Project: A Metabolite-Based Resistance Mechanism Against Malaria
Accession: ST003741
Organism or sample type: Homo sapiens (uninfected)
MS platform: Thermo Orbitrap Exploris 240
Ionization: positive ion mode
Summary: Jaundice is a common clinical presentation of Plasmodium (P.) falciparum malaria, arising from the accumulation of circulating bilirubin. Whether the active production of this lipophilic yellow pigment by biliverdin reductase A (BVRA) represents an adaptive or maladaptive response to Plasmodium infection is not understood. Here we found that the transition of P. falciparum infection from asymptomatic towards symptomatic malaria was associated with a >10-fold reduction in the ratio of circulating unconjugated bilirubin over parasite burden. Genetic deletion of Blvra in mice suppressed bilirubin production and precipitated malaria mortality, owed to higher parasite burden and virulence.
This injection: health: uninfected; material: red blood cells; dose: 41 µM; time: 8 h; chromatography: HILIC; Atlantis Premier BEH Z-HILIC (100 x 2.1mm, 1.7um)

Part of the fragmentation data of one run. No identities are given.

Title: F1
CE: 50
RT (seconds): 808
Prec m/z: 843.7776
110.0712 100.0
120.0812 29.4
129.1024 26.2
579.7916 9.7
$$$$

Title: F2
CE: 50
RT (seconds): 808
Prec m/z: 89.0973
59.0594 16.1
62.9004 6.8
72.0809 11.3
89.0976 100.0
$$$$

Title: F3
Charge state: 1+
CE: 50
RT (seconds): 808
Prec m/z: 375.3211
50.6346 78.4
53.4986 93.8
54.5108 89.6
67.6411 78.4
69.3771 83.6
75.5343 98.6
154.2722 85.3
164.7149 78.1
220.3138 95.8
228.5175 100.0
242.0495 88.9
352.9904 92.0
$$$$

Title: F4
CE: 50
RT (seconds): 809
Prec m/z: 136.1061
89.0973 100.0
119.0348 20.6
136.1066 38.5
$$$$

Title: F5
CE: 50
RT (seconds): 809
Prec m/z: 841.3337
508.6909 43.5
654.3593 50.1
767.4491 100.0
$$$$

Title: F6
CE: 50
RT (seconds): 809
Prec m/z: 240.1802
76.2591 100.0
125.8291 96.0
131.3087 93.7
171.7942 93.3
212.4741 88.2
$$$$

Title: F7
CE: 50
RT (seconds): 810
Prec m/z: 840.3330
108.7368 30.3
110.0713 100.0
120.0806 41.5
129.1020 46.0
$$$$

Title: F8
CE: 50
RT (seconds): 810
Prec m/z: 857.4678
110.0708 100.0
129.1025 60.9
167.9466 57.4
254.9808 53.3
434.9761 64.3
441.3953 52.0
$$$$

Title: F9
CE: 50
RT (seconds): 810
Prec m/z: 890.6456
497.2115 46.3
553.3144 81.0
654.3586 100.0
728.8976 53.9
767.4399 68.8
$$$$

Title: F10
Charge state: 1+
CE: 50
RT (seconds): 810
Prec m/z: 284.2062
71.9791 89.2
92.5071 89.1
171.0871 95.4
228.4235 100.0
$$$$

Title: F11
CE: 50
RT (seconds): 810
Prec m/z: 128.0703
82.0651 68.0
128.0708 100.0
$$$$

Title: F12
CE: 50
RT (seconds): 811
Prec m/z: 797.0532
654.3663 85.9
767.4556 100.0
$$$$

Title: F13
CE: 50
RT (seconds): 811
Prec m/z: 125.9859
42.9256 29.7
75.1076 28.5
84.9596 33.9
108.0447 100.0
120.0588 33.3
$$$$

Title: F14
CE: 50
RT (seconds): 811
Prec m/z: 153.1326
48.6078 10.4
89.0973 100.0
136.1062 16.5
$$$$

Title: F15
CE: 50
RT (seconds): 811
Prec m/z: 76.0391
67.5495 70.5
68.3409 72.0
73.2575 72.0
76.0393 100.0
$$$$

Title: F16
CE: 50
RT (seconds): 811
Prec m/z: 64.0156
45.7877 93.1
62.2359 100.0
$$$$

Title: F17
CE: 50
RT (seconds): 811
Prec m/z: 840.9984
410.0654 52.8
641.1228 53.1
826.8123 100.0
$$$$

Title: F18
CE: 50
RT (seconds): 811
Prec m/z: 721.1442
84.0810 100.0
94.0599 36.6
110.0714 71.2
120.0809 43.3
150.1663 36.2
184.1914 38.4
394.7147 33.6
665.1461 37.9
$$$$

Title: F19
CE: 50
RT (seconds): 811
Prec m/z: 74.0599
46.0650 100.0
74.0600 8.6
$$$$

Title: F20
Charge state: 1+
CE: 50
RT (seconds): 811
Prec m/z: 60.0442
42.0337 2.6
43.0178 41.4
60.0443 100.0
$$$$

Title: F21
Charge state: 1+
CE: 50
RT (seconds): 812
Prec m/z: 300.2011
69.1802 86.5
69.8448 77.5
104.2085 72.8
111.7725 84.0
117.9645 69.4
152.4724 100.0
216.9614 70.7
$$$$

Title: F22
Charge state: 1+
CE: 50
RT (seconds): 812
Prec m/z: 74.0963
46.0651 10.2
74.0964 100.0
$$$$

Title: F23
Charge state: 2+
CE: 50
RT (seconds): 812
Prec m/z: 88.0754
43.0178 26.2
43.8021 7.7
45.2573 7.4
67.8780 7.1
70.0650 48.1
88.0756 100.0
$$$$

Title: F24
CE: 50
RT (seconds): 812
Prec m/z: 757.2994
899.8071 100.0
1839.7397 98.5
2269.7505 97.7
$$$$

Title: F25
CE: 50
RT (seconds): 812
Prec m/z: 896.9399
409.2584 100.0
$$$$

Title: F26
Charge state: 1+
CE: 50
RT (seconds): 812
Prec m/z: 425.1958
59.9570 75.1
65.0844 77.1
95.0596 100.0
219.0694 97.3
294.1395 85.8
$$$$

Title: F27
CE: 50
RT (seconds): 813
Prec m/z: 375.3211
78.8222 84.5
84.0805 85.1
107.4555 78.9
124.5736 76.1
127.7686 88.9
141.6427 78.3
206.3515 100.0
267.2624 85.8
$$$$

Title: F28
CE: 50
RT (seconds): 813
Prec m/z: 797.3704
412.2202 100.0
$$$$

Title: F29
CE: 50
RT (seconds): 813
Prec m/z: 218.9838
62.0826 67.7
125.8856 70.6
136.9317 100.0
215.1919 84.0
$$$$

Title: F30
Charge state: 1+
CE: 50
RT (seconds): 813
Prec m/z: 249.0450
67.7212 51.2
77.0276 100.0
122.7662 55.2
124.0186 98.4
135.2683 47.3
$$$$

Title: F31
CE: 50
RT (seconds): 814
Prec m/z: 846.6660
432.0144 92.9
552.0942 100.0
697.6494 88.4
718.0385 90.7
768.4137 92.4
$$$$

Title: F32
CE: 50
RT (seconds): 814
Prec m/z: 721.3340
84.0805 53.7
86.0962 64.4
99.8708 37.7
110.0714 100.0
120.0808 46.1
129.1022 47.8
300.1447 34.7
318.7079 37.9
355.6816 34.4
447.5484 35.5
$$$$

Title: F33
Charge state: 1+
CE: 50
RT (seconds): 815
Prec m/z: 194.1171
58.0650 34.4
107.0495 26.7
135.0441 100.0
139.8748 6.6
194.1175 68.4
$$$$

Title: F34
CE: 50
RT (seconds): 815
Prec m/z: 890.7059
404.7378 43.1
441.1980 40.7
654.3605 82.8
767.4457 100.0
885.3508 62.4
$$$$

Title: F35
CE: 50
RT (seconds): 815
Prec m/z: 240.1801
54.5829 73.7
61.8851 88.1
67.7930 79.0
133.8033 100.0
169.6938 76.0
$$$$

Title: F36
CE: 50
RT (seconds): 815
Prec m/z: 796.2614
84.0807 51.9
86.0965 72.5
110.0715 100.0
129.1031 34.7
181.0869 28.6
599.3494 28.7
$$$$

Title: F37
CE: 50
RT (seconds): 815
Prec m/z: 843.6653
830.8141 100.0
$$$$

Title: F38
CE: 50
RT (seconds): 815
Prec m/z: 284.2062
96.2193 76.5
120.9802 70.4
228.4269 100.0
$$$$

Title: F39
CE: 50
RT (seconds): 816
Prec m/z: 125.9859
84.9594 55.0
85.0088 41.9
108.0444 100.0
$$$$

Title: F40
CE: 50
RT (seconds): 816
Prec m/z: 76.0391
42.2739 54.2
42.3871 48.7
50.6576 52.7
63.8304 52.7
76.0390 100.0
$$$$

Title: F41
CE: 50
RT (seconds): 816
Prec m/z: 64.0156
40.9161 91.4
42.5717 94.7
42.9621 92.9
43.1714 91.4
44.7136 86.7
45.0678 81.3
45.2533 94.0
46.5398 98.2
47.5164 90.5
47.8800 87.0
48.8582 86.5
51.6514 93.8
52.9547 73.5
53.5166 88.5
54.3169 100.0
55.4044 89.1
56.6585 89.7
57.6802 97.1
60.8591 86.5
61.6074 92.9
$$$$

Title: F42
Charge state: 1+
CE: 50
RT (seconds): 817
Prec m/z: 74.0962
46.0651 10.9
74.0964 100.0
$$$$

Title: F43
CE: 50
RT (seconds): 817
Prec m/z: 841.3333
462.6607 67.6
553.3033 68.5
637.3414 87.8
654.3609 100.0
767.4391 93.4
$$$$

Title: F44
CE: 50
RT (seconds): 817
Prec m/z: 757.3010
405.4670 85.5
406.9349 66.2
408.4254 73.8
409.9549 81.1
434.5885 78.8
442.5907 75.3
460.0337 70.9
496.4526 74.5
496.6441 100.0
$$$$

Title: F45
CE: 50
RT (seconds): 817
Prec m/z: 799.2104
409.2909 95.7
431.0403 100.0
$$$$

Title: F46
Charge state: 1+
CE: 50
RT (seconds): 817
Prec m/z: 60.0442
42.0338 2.7
43.0178 34.3
60.0443 100.0
$$$$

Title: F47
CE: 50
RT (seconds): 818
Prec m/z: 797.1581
654.3588 100.0
$$$$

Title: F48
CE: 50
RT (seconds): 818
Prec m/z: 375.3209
72.8348 100.0
80.0469 86.9
141.7093 92.7
155.5820 98.4
$$$$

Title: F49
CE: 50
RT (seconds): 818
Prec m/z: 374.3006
94.0731 88.1
131.8539 95.4
210.9248 100.0
216.1187 95.9
$$$$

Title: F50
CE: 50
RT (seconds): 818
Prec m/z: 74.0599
46.0650 100.0
74.0603 8.1
$$$$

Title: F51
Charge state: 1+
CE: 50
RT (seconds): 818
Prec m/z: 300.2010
63.9936 81.7
109.9548 100.0
133.0853 97.7
230.8164 83.4
$$$$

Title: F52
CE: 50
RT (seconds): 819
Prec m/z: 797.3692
445.9750 70.9
767.4366 100.0
768.4590 75.2
$$$$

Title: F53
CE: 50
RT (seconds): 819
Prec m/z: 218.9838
128.1429 88.3
146.8150 84.7
151.9603 91.4
163.1920 100.0
$$$$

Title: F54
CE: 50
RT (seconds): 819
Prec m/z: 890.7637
412.2199 35.5
654.3572 54.2
767.4411 100.0
820.4968 41.6
$$$$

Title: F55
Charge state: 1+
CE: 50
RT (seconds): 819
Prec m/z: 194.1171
55.9487 6.4
58.0652 20.7
107.0491 23.3
135.0439 100.0
194.1172 63.4
$$$$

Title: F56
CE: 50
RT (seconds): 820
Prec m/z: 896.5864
684.3704 55.4
890.9471 100.0
$$$$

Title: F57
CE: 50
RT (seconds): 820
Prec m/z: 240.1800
61.6500 80.5
62.5153 75.7
137.0071 90.9
215.0027 100.0
235.1892 81.0
$$$$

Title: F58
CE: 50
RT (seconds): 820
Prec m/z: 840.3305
103.9124 21.6
110.0717 100.0
120.0815 29.7
129.1024 47.7
149.9097 22.8
$$$$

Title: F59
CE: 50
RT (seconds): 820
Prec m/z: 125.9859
84.9597 55.7
93.0357 29.9
108.0443 100.0
$$$$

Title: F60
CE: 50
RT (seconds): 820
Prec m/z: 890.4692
412.2205 44.1
472.2210 43.0
528.2437 52.2
553.3125 52.0
654.3584 100.0
693.3778 45.0
767.4480 83.1
768.4488 45.3
$$$$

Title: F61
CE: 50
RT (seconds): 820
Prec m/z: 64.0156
40.4431 92.7
56.0770 98.9
57.1667 100.0
$$$$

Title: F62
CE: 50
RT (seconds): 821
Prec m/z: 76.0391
49.7563 65.4
52.2339 49.8
76.0393 100.0
$$$$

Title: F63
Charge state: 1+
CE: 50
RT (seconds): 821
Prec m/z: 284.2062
66.4490 93.0
83.0981 91.9
120.2345 100.0
136.5808 89.0
169.9965 88.9
$$$$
